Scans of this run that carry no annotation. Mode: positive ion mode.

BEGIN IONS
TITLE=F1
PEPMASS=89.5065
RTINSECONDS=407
55.935 33
56.965 100
72.937 28
79.062 2
79.949 2
87.004 3
END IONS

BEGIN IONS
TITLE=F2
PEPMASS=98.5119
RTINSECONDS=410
55.935 12
56.965 100
72.937 29
87.004 7
90.948 7
END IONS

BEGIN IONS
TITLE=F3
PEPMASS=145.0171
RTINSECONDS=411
56.965 100
57.070 3
62.929 12
84.960 6
88.076 4
97.008 21
99.081 2
102.970 2
119.002 9
121.966 9
122.019 20
137.012 9
END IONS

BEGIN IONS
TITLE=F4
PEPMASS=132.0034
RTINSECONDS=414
53.003 4
55.935 30
56.965 20
57.935 4
62.929 5
71.929 7
72.937 40
78.997 4
86.096 17
88.022 16
90.903 4
90.948 33
93.037 7
97.008 100
99.003 42
108.958 5
113.964 6
122.019 63
125.961 8
END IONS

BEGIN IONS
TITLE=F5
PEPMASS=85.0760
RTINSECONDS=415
51.935 3
53.003 5
56.965 100
71.952 19
78.050 3
END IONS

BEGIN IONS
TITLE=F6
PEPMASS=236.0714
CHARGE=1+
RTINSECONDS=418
52.985 4
56.965 100
57.070 5
63.922 4
73.991 9
231.995 29
232.886 5
236.071 22
END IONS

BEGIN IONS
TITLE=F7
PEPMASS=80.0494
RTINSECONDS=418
53.003 22
56.965 100
57.001 3
60.958 4
63.936 3
63.998 7
80.050 20
END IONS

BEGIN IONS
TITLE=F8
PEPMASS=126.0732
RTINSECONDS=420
56.965 100
71.952 12
75.026 3
79.021 3
84.960 85
93.037 24
102.970 30
120.981 16
126.074 3
END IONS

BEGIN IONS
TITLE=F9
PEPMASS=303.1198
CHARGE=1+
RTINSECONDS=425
51.023 7
51.030 5
56.965 30
67.087 6
90.977 30
195.042 7
212.878 7
254.114 7
260.237 7
303.121 100
END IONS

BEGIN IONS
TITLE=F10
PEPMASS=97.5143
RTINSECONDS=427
55.935 16
56.965 100
72.937 18
90.947 7
END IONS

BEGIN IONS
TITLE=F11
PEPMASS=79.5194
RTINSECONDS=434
53.002 21
55.006 2
55.018 2
56.965 100
61.011 2
63.998 14
66.548 3
71.437 2
END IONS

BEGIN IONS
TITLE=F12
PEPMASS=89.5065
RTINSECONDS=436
55.935 31
56.965 100
57.935 3
64.990 2
72.937 27
END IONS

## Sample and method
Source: Homo sapiens
Mass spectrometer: Q Exactive
Study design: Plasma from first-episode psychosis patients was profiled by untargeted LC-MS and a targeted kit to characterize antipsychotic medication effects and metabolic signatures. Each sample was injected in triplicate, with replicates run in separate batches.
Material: plasma
Clinical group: first episode psychosis
Study: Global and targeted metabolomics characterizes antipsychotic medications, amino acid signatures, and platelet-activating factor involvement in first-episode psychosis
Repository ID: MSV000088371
